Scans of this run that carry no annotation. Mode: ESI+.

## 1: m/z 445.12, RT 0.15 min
strong (>30%): 341.07 429.09
medium (5-30%): 129.45 129.51 193.33 193.37 193.47 193.55 200.46 283.68

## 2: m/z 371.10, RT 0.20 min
strong (>30%): 283.68 341.09 355.07
medium (5-30%): 92.69 92.75 92.76 129.53 193.52 200.46 262.82

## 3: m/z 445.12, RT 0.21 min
strong (>30%): 283.68 341.06 429.09
medium (5-30%): 193.32 193.40 193.43 200.46 262.82 270.51 343.28

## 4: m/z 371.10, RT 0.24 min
strong (>30%): 341.07 355.07
medium (5-30%): 92.65 92.67 92.70 92.72 193.43 200.46 283.68 343.29

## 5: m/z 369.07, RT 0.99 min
strong (>30%): 136.05 249.11 256.01
medium (5-30%): 142.95 283.68 341.07

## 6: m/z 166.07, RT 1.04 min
strong (>30%): 149.05
medium (5-30%): 54.20 54.21 54.21 54.22 54.22 54.23 54.23 69.62 124.05

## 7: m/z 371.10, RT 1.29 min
strong (>30%): 136.06 341.07 355.07
medium (5-30%): 92.72 92.74 129.52 193.47 200.45 236.06 283.68

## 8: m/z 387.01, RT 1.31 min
strong (>30%): 210.11 272.17 306.15 324.16 341.08 369.18
medium (5-30%): 202.11 272.13 283.68 370.11

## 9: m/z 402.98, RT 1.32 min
strong (>30%): 384.13 385.14
medium (5-30%): 129.52 193.47 193.57 200.45 226.11 283.68 341.09 343.30

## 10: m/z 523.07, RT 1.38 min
strong (>30%): 182.08 443.11
medium (5-30%): 193.42 200.45 270.48 283.68 341.08 343.28 353.28 467.25

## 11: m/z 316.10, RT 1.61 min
strong (>30%): 203.05 213.07
medium (5-30%): 85.26 92.72 92.74 92.75 129.54 193.49 200.45 283.68

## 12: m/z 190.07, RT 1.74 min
strong (>30%): 172.06
medium (5-30%): 54.21 54.22 54.23 54.24 69.66 90.05 94.98 110.06 130.05

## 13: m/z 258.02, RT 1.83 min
strong (>30%): 168.01
medium (5-30%): 69.61 69.63 69.65 69.66 69.66 69.67 85.26 120.22 193.44

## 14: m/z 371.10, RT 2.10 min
strong (>30%): 341.05 355.07
medium (5-30%): 92.68 92.70 129.51 193.37 193.51 200.45 283.68 343.27

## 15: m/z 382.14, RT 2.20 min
strong (>30%): 136.06 283.68 341.06
medium (5-30%): 129.42 193.33 193.39 193.52 200.45 270.49 353.29

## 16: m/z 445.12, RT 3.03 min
strong (>30%): 341.04 429.09
medium (5-30%): 129.47 129.50 193.51 200.45 262.82 270.48 283.68 353.28

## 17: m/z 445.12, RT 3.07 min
strong (>30%): 341.03 429.09
medium (5-30%): 193.36 193.46 200.45 262.83 270.52 283.68 341.06 343.29

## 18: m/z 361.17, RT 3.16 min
strong (>30%): 230.08 326.13 341.01 343.16
medium (5-30%): 85.25 92.66 190.99 270.46 283.68 344.15

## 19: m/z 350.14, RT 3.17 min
strong (>30%): 305.09
medium (5-30%): 85.26 92.67 92.69 92.69 200.45 262.83 270.47 283.68 341.02

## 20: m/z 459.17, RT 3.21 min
strong (>30%): 197.09 283.68 326.13 341.05
medium (5-30%): 129.58 193.52 200.45 283.08 343.29 441.16

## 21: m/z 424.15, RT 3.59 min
strong (>30%): 213.08 231.09 341.04
medium (5-30%): 120.21 193.49 193.55 200.45 270.48 283.68 407.12

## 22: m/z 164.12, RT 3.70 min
strong (>30%): 136.11 137.11
medium (5-30%): 54.21 54.21 54.22 54.22 54.24 134.09 145.08 146.09

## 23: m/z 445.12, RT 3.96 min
strong (>30%): 283.68 341.03 429.09
medium (5-30%): 129.50 129.59 193.51 193.68 200.46 262.81 343.26

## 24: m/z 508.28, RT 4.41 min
strong (>30%): 226.12 244.13 325.19 341.06 343.20
medium (5-30%): 193.53 270.53 283.68 467.24 490.27

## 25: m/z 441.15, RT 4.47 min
strong (>30%): 423.14
medium (5-30%): 129.51 193.45 193.62 200.45 262.83 283.68 341.04 341.08 343.29

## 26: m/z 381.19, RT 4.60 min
strong (>30%): 317.19
medium (5-30%): 92.72 92.77 200.45 235.08 254.16 270.21 283.68 318.16 341.06

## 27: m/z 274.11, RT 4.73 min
strong (>30%): 257.08
medium (5-30%): 69.65 69.66 69.67 69.68 69.71 85.26 92.76 197.08 200.45

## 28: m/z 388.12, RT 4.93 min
strong (>30%): 177.05 195.07 371.10
medium (5-30%): 353.09
weak (<5%): 341.08

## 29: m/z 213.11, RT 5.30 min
strong (>30%): 54.25 177.13 195.14
medium (5-30%): 54.23 54.26 54.30 69.68 85.27 92.75 157.09

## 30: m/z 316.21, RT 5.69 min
strong (>30%): 127.11 155.11 257.14
medium (5-30%): 137.10 173.12 283.68
weak (<5%): 85.28 92.72

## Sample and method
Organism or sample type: Homo sapiens
Mass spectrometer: LTQ Orbitrap
Method: positive ionization, DDA, LTQ Orbitrap
Material: urine
Time: 24 h
Treatment: blueberry (Vaccinium corymbosum) supplement
Title: FBMN Bilberry Blueberry Intervention Human Trial Urine
Tags: Metabolomics, Clinical trial, Human Urine, High Resolution LC-MS
